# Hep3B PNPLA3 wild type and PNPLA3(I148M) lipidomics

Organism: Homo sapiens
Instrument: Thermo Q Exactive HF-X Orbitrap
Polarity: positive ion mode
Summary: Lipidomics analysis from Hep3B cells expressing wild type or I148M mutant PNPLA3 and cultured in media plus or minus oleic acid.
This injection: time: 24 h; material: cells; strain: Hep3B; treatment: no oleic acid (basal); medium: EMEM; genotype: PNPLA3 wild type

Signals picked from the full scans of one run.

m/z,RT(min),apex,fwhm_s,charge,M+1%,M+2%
217.105,0.89,1.3e7,9,1,9,-
215.125,0.93,1.3e7,7,1,9,-
273.167,0.95,2.0e7,6,1,13,2
299.110,0.97,1.1e7,6,1,14,2
398.341,0.97,7.5e6,8,1,29,3
415.211,1.13,7.1e7,10,1,27,-
460.269,1.13,6.2e7,10,1,29,-
432.238,1.13,4.0e7,10,1,27,-
459.248,1.13,2.0e7,10,1,28,-
453.167,1.13,1.1e7,10,-,-,-
437.193,1.16,1.1e7,10,1,29,5
337.104,1.20,9.7e6,9,1,20,3
244.206,1.30,2.9e7,5,1,18,2
393.329,1.41,2.3e7,5,2,53,-
304.300,1.41,8.1e6,11,1,24,3
365.136,1.47,1.3e7,10,1,21,3
279.159,1.68,7.5e6,10,1,17,-
496.339,2.58,1.8e8,10,1,27,5
518.321,2.60,8.4e6,9,1,28,6
454.292,2.63,1.9e7,6,1,23,5
529.399,2.72,1.5e8,11,1,28,5
522.355,2.72,3.8e7,13,1,29,5
464.358,2.72,1.2e7,15,1,28,4
551.381,2.72,8.1e6,10,1,29,5
528.393,2.73,9.1e6,11,-,-,-
487.352,2.76,1.5e7,7,1,26,5
480.308,2.80,8.5e6,9,1,27,5
524.371,3.98,1.9e8,12,1,30,5
546.353,3.98,1.2e7,10,1,30,5
482.324,4.06,2.8e7,7,1,28,4
391.284,5.78,6.6e7,12,1,27,4
413.266,5.78,4.8e7,12,1,27,4
429.240,5.78,1.9e7,12,1,27,6
454.292,5.78,1.4e7,12,1,26,5
803.543,5.79,3.3e7,13,1,54,14
436.342,5.79,1.4e7,15,1,28,-
701.619,6.20,2.3e7,36,1,50,21
723.601,6.20,7.4e6,16,1,50,12
681.650,6.27,1.1e7,20,1,46,-
681.650,6.58,1.1e7,75,-,-,-
723.601,6.68,7.5e6,80,-,-,-
701.619,7.15,2.8e7,74,1,49,-
884.543,7.51,1.0e7,6,1,57,19
752.522,8.53,3.2e7,13,1,47,12
736.491,8.82,1.3e7,7,1,44,13
339.289,8.88,8.9e6,13,-,-,-
838.558,8.96,2.1e7,12,1,52,15
675.543,8.98,8.3e7,11,1,41,10
778.538,9.12,8.2e7,12,1,50,-
678.506,9.17,3.4e8,14,1,41,10
700.488,9.17,2.5e7,12,1,42,-
723.541,9.21,1.3e7,11,1,43,12
701.559,9.23,1.6e8,11,1,45,10
736.490,9.27,2.7e7,7,1,48,13
804.553,9.30,7.4e7,17,1,52,16
766.537,9.30,1.4e7,12,1,44,14
854.569,9.30,1.1e7,12,1,54,20
726.504,9.38,2.7e7,20,1,42,-
704.522,9.41,4.0e8,21,1,43,11
623.503,9.42,1.6e7,6,1,49,10
762.506,9.43,7.0e7,7,1,49,13
900.559,9.43,2.4e7,6,1,49,18
754.537,9.48,1.7e8,12,1,47,12
792.553,9.48,1.3e7,14,-,-,-
776.519,9.48,9.8e6,13,1,50,-
926.574,9.49,9.5e6,8,1,54,18
808.511,9.60,3.5e7,8,1,54,16
712.490,9.63,1.8e7,7,1,46,13
830.569,9.66,1.7e7,17,1,49,-
802.535,9.66,1.3e7,11,1,50,-
688.491,9.67,1.7e7,7,1,37,9
752.519,9.71,1.8e7,18,1,45,-
834.527,9.71,1.8e7,10,1,60,20
730.537,9.72,2.9e8,28,1,46,13
728.522,9.72,1.3e7,16,1,48,-
876.559,9.78,8.7e7,6,1,51,16
599.503,9.78,7.4e7,6,1,43,9
859.532,9.78,3.0e7,6,1,45,15
1227.756,9.78,8.0e6,7,1,60,28
788.522,9.78,7.6e6,10,1,57,-
689.559,9.79,1.4e8,12,1,45,11
738.506,9.81,8.9e7,8,1,44,12
902.575,9.85,1.0e8,9,1,51,17
856.584,9.85,1.2e7,13,1,56,18
625.518,9.87,7.9e7,8,1,45,11
885.548,9.87,3.2e7,9,1,55,17
756.553,9.93,1.6e8,19,1,47,12
792.553,9.94,2.3e7,13,1,47,15
784.512,9.96,2.3e7,9,1,47,13
734.496,9.96,1.2e7,22,1,44,11
778.535,9.96,9.8e6,14,1,51,-
692.522,10.03,1.1e8,12,1,41,10
714.506,10.03,2.7e7,7,1,42,15
810.527,10.08,2.0e7,9,1,47,12
818.569,10.08,1.7e7,10,1,53,17
750.507,10.08,1.2e7,7,1,47,-
802.535,10.09,3.8e7,12,1,49,-
780.553,10.11,9.9e8,13,1,48,14
1560.100,10.14,8.7e6,8,1,114,61
760.513,10.14,7.4e6,12,1,50,-
1024.677,10.18,2.7e7,8,1,56,19
718.538,10.20,1.2e8,28,1,44,-
776.522,10.23,1.5e7,8,1,62,-
806.569,10.24,3.0e8,15,1,51,16
828.551,10.24,1.1e7,13,1,51,-
720.544,10.25,1.5e7,26,-,-,-
738.506,10.29,2.0e8,7,1,46,14
597.488,10.29,1.0e7,7,1,42,-
768.554,10.33,4.9e7,13,1,49,-
764.522,10.38,2.0e8,9,1,46,14
878.574,10.38,1.1e7,6,1,49,19
601.519,10.38,1.1e7,7,1,49,12
623.503,10.38,8.8e6,9,1,44,-
902.575,10.43,8.8e6,7,1,55,-
625.519,10.43,8.1e6,6,1,46,-
685.624,10.45,4.5e7,15,1,50,14
667.613,10.45,9.7e6,14,1,51,-
339.289,10.46,3.0e7,16,1,22,3
904.590,10.46,9.3e6,10,1,51,17
794.569,10.48,5.4e7,12,1,51,13
792.575,10.48,2.2e7,13,1,48,-
665.655,10.48,1.1e7,13,1,42,10
775.548,10.48,8.1e6,14,1,45,12
744.554,10.52,9.2e7,23,1,48,13
725.556,10.58,3.5e7,12,-,-,-
752.522,10.58,2.4e7,9,1,48,-
786.528,10.58,9.7e6,10,1,52,16
703.632,10.60,9.2e6,11,-,-,-
890.575,10.60,9.0e6,6,1,48,16
1406.142,10.63,1.8e7,7,1,85,36
726.560,10.63,1.5e7,12,1,27,6
703.575,10.64,1.4e9,11,1,44,11
770.569,10.67,3.4e7,11,1,47,-
759.588,10.67,2.9e7,7,1,48,13
685.624,10.67,1.9e7,11,-,-,-
742.561,10.67,8.0e6,7,1,41,-
570.547,10.68,4.3e7,7,1,38,-
1509.136,10.70,1.2e7,6,1,124,60
686.628,10.72,9.8e6,12,1,33,-
806.569,10.73,1.3e9,8,1,52,15
1612.131,10.73,2.0e7,6,1,98,57
828.551,10.74,4.0e7,7,1,54,14
1512.099,10.78,3.8e7,8,1,96,51
738.646,10.79,8.0e7,11,1,47,13
854.566,10.79,7.4e6,11,1,55,19
706.480,10.80,8.0e6,11,-,-,-
1412.068,10.82,5.2e7,9,1,85,40
369.351,10.82,1.5e7,7,1,29,-
706.538,10.83,1.4e9,12,1,43,11
832.584,10.83,2.3e8,12,1,53,17
728.520,10.83,7.8e7,9,1,39,-
1538.115,10.85,1.4e7,10,1,104,62
1438.084,10.88,3.3e7,9,1,98,45
754.535,10.88,3.0e7,5,1,52,-
1528.037,10.91,2.7e7,6,1,98,51
1470.052,10.91,2.0e7,7,1,101,42
764.522,10.92,7.7e8,6,1,47,12
700.573,10.92,1.1e7,6,1,62,-
1496.068,10.94,4.6e7,6,1,89,45
623.503,10.94,2.6e7,7,1,48,15
1554.053,10.94,1.3e7,6,1,89,47
729.590,10.95,3.2e7,8,1,43,13
732.553,10.98,2.4e9,20,1,45,12
1464.099,10.99,7.1e7,10,1,93,44
1522.084,10.99,3.7e7,8,1,107,48
738.386,10.99,9.2e6,12,-,-,-
726.789,10.99,8.9e6,12,-,-,-
732.630,11.01,1.8e7,19,1,38,-
732.615,11.01,1.4e7,19,-,-,-
790.537,11.02,3.5e8,10,1,51,14
649.519,11.02,1.2e7,10,1,54,-
1490.115,11.04,2.5e7,15,1,88,46
1548.100,11.04,7.6e6,7,1,86,-
928.591,11.05,2.1e7,6,1,48,20
651.535,11.05,1.3e7,6,1,65,-
732.492,11.05,1.1e7,15,-,-,-
1572.100,11.07,8.8e6,7,1,88,51
1514.115,11.09,4.5e7,11,1,94,58
782.654,11.09,1.0e7,12,-,-,-
1540.131,11.11,2.5e7,13,1,89,53
1564.131,11.11,2.1e7,9,1,102,63
782.569,11.12,1.6e9,11,1,49,14
577.519,11.14,1.6e7,6,1,35,-
804.550,11.14,1.0e7,12,1,55,-
854.575,11.15,9.8e6,11,1,52,-
549.487,11.17,1.2e7,9,1,37,-
690.507,11.18,1.2e8,8,1,39,11
1590.147,11.18,8.6e6,10,1,108,53
603.534,11.20,1.6e7,10,1,39,-
880.590,11.20,1.3e7,11,-,-,-
808.584,11.23,5.5e8,14,1,52,14
836.543,11.25,1.3e8,8,1,51,15
881.595,11.25,8.5e6,10,-,-,-
1522.085,11.25,7.6e6,10,1,100,-
705.590,11.28,2.2e7,10,1,44,11
575.503,11.28,1.0e7,11,1,43,-
716.522,11.30,1.2e8,11,1,44,11
1472.069,11.30,1.4e7,11,1,86,56
1548.100,11.30,8.4e6,10,1,104,-
740.522,11.31,6.5e8,7,1,46,13
599.503,11.31,3.8e7,8,1,40,9
1480.037,11.31,2.1e7,5,1,90,52
1456.038,11.31,8.4e6,7,1,84,38
1498.084,11.33,2.4e7,8,1,91,56
1506.053,11.34,2.3e7,6,1,80,42
762.528,11.36,2.6e7,26,1,46,-
1517.136,11.37,1.6e7,14,1,53,-
758.569,11.39,1.2e9,21,1,47,13
904.590,11.40,2.2e8,7,1,55,17
1645.124,11.40,7.7e6,7,1,100,63
627.534,11.41,2.0e8,7,1,44,10
887.564,11.41,7.6e7,7,1,53,18
625.519,11.41,2.7e7,11,1,48,-
1653.095,11.41,2.1e7,7,1,104,62
1524.100,11.41,1.8e7,13,1,93,54
766.537,11.43,5.8e8,11,1,48,13
1532.069,11.43,1.5e7,10,1,95,60
758.650,11.43,8.4e6,20,-,-,-
577.519,11.44,3.2e7,11,1,38,9
1543.151,11.46,9.4e6,15,1,61,-
930.606,11.50,1.0e7,6,1,51,18
653.550,11.50,8.3e6,5,1,37,-
792.552,11.51,5.5e7,9,1,55,17
788.544,11.51,9.7e6,11,1,43,-
780.551,11.53,1.5e7,22,-,-,-
716.522,11.56,1.6e8,9,1,44,12
575.503,11.56,1.2e7,8,1,39,-
663.453,11.57,2.4e7,10,1,48,14
680.480,11.57,1.1e7,11,1,45,12
717.588,11.59,1.8e7,13,1,48,10
781.555,11.59,7.7e6,18,-,-,-
603.534,11.59,7.6e6,11,-,-,-
770.569,11.60,2.0e7,12,1,49,-
812.543,11.63,9.9e7,10,1,49,14
742.538,11.65,2.1e8,10,1,47,13
601.519,11.65,1.3e7,10,1,43,-
820.585,11.66,1.7e7,11,1,56,-
797.588,11.66,1.3e7,12,1,27,7
796.584,11.71,2.6e7,13,-,-,-
748.527,11.71,2.4e7,7,1,48,14
720.553,11.72,2.3e8,10,1,43,11
838.558,11.72,4.3e7,9,1,50,15
753.613,11.76,7.7e8,12,1,45,12
778.538,11.76,2.9e7,7,1,46,-
775.595,11.76,1.5e7,25,1,42,13
774.543,11.76,9.5e6,10,1,59,-
804.553,11.76,9.5e6,8,1,50,-
752.607,11.81,4.9e7,12,-,-,-
754.537,11.81,1.5e7,14,1,45,-
834.600,11.82,4.7e7,21,1,57,-
784.585,11.85,5.8e8,18,1,50,13
788.543,11.85,1.4e7,11,1,47,-
746.569,11.87,5.7e8,18,1,47,12
808.584,11.87,1.7e8,15,1,50,-
711.566,11.92,1.9e7,8,1,40,8
810.600,11.95,1.9e8,23,1,50,14
742.538,11.97,8.4e7,10,1,44,11
772.585,11.98,2.1e8,30,1,47,13
625.519,12.00,8.7e6,8,-,-,-
766.538,12.01,1.9e8,9,1,47,-
704.522,12.01,3.0e7,10,1,44,-
906.606,12.03,1.9e7,7,1,53,18
629.550,12.03,1.8e7,7,1,47,10
792.553,12.05,3.3e7,12,1,50,-
768.552,12.07,1.1e8,11,1,48,13
730.538,12.08,5.2e7,10,1,44,-
796.584,12.08,5.2e7,16,1,54,-
822.600,12.10,2.3e7,18,1,57,16
724.527,12.11,1.1e7,7,1,40,10
520.509,12.16,7.5e7,8,1,37,7
754.538,12.17,9.0e7,8,1,45,-
538.519,12.17,6.3e7,8,1,39,8
780.553,12.17,2.7e7,12,1,51,-
560.501,12.18,2.1e7,8,1,39,8
1098.013,12.18,1.0e7,6,1,78,30
750.543,12.20,1.5e7,10,1,48,12
814.558,12.27,4.4e7,11,1,48,14
838.558,12.27,1.2e7,11,1,55,21
701.618,12.29,1.3e7,26,1,56,18
685.624,12.29,8.0e6,30,1,46,13
798.600,12.33,4.8e7,14,1,49,13
832.582,12.36,9.3e6,25,1,55,-
794.606,12.38,1.3e7,10,1,53,-
768.590,12.38,9.0e6,10,1,53,13
860.615,12.43,5.0e7,6,1,54,-
834.600,12.45,2.4e8,6,1,53,-
731.606,12.45,1.5e8,6,1,48,11
756.552,12.45,1.9e7,11,1,48,-
742.538,12.48,1.8e7,9,1,54,15
734.569,12.49,1.4e9,9,1,45,12
1468.130,12.49,1.9e7,5,1,94,46
1494.146,12.52,5.2e7,8,1,91,48
734.646,12.52,9.0e6,9,1,38,-
906.605,12.54,1.3e7,6,1,54,20
629.550,12.54,1.3e7,6,1,40,-
862.628,12.55,1.1e7,17,1,51,20
818.569,12.57,1.7e7,8,1,53,-
754.487,12.57,9.3e6,13,-,-,-
766.756,12.57,9.0e6,13,-,-,-
760.585,12.61,3.1e9,19,1,47,12
1520.162,12.62,1.0e8,13,1,86,45
792.553,12.64,2.6e8,8,1,50,15
1552.131,12.64,3.1e7,7,1,102,49
760.648,12.64,1.7e7,14,1,45,-
651.535,12.64,9.1e6,6,1,63,-
1578.147,12.65,7.8e6,9,1,104,46
1546.177,12.70,4.0e7,15,1,100,47
692.522,12.70,7.9e6,8,1,46,-
786.600,12.75,9.7e8,21,1,50,13
1573.197,12.75,8.5e6,13,1,52,-
808.582,12.77,1.1e7,17,1,49,-
1478.115,12.78,1.7e7,11,1,95,51
757.621,12.78,1.0e7,13,1,49,-
718.538,12.81,3.1e8,10,1,45,12
1572.192,12.81,8.6e6,16,-,-,-
577.519,12.82,2.6e7,9,1,44,10
983.874,12.84,3.0e7,7,-,-,-
1504.131,12.84,2.0e7,13,1,94,51
1462.084,12.85,1.1e7,9,1,106,46
985.881,12.85,7.5e6,6,-,-,-
836.616,12.87,5.6e7,26,1,56,16
1530.143,12.88,9.7e6,21,1,93,45
744.553,12.90,3.9e8,11,1,47,14
603.534,12.90,2.7e7,10,1,43,-
1488.099,12.91,1.0e7,7,1,100,-
810.600,12.93,4.6e8,12,1,51,-
1512.099,12.97,1.1e7,6,1,95,51
984.877,12.99,2.1e7,8,-,-,-
1528.131,12.99,1.4e7,11,1,99,-
1578.146,12.99,9.2e6,9,1,104,68
1554.146,13.00,1.0e7,19,1,98,52
768.553,13.03,1.3e9,10,1,49,13
1536.099,13.04,9.3e7,6,1,100,52
627.534,13.04,6.1e7,10,1,48,12
790.562,13.10,3.3e7,16,1,49,-
605.550,13.10,7.4e6,16,1,49,-
794.568,13.12,1.1e8,7,1,51,15
749.588,13.15,2.9e7,16,1,26,6
603.534,13.26,1.2e7,8,1,49,-
744.553,13.28,2.1e8,8,1,46,13
809.586,13.32,1.3e7,25,-,-,-
758.222,13.35,8.4e6,16,-,-,-
908.622,13.37,1.3e7,6,1,50,18
631.566,13.38,1.2e7,6,1,48,12
808.582,13.40,2.5e7,25,-,-,-
776.559,13.41,1.7e7,8,1,52,16
756.553,13.41,1.2e7,9,1,45,-
563.464,13.49,1.0e7,6,1,35,7
589.480,13.55,1.6e7,11,1,41,9
748.585,13.56,6.1e7,17,-,-,-
584.525,13.58,1.1e7,11,1,37,10
634.540,13.59,1.3e7,7,1,46,11
820.584,13.59,1.2e7,8,1,46,-
718.574,13.59,1.1e7,17,-,-,-
639.495,13.59,9.7e6,8,1,46,11
775.604,13.64,1.1e8,25,1,27,-
800.616,13.64,9.7e7,19,1,51,14
758.569,13.64,2.5e7,12,1,47,-
660.556,13.64,1.7e7,9,1,44,14
665.511,13.64,9.6e6,10,1,56,11
794.569,13.65,4.5e7,8,1,54,-
615.496,13.65,1.6e7,9,1,43,8
610.540,13.65,1.5e7,9,1,46,10
744.590,13.65,1.3e7,18,-,-,-
770.569,13.68,1.4e8,7,1,48,13
774.600,13.70,2.1e8,24,-,-,-
812.616,13.70,1.5e8,18,1,51,15
732.553,13.70,4.8e7,10,1,43,-
838.631,13.70,3.9e7,20,1,49,16
796.582,13.70,2.2e7,20,1,42,-
834.598,13.70,1.1e7,17,1,51,-
752.559,13.83,1.7e7,8,1,44,11
782.568,13.88,2.1e7,9,1,52,-
548.540,13.92,1.5e7,6,1,38,-
566.550,13.92,1.4e7,6,1,38,9
588.532,13.92,9.2e6,6,1,40,9
615.496,13.94,1.4e7,7,1,41,10
610.540,13.94,1.0e7,7,1,40,10
641.511,13.97,1.5e7,8,1,41,10
636.556,13.97,1.2e7,7,1,47,11
746.605,14.00,3.0e7,25,1,48,8
720.589,14.00,9.8e6,25,1,47,12
796.585,14.14,5.3e7,7,1,52,14
846.600,14.15,8.2e6,7,1,59,23
770.569,14.18,1.1e8,8,1,48,-
785.653,14.23,5.5e7,13,1,52,13
759.637,14.30,5.5e7,20,1,46,11
822.599,14.34,2.5e7,7,1,54,17
864.647,14.34,1.3e7,29,-,-,-
836.614,14.34,1.3e7,13,1,53,-
788.683,14.34,8.3e6,17,1,44,-
762.600,14.36,2.7e8,15,1,48,13
720.553,14.36,1.3e7,8,1,41,10
814.631,14.40,2.2e8,19,1,52,15
772.585,14.40,5.9e7,11,1,54,-
811.668,14.43,1.3e8,14,1,51,15
788.616,14.45,7.9e8,26,1,50,14
768.551,14.45,8.7e6,11,1,49,-
746.569,14.49,2.9e8,10,1,46,13
605.550,14.49,2.0e7,10,1,47,10
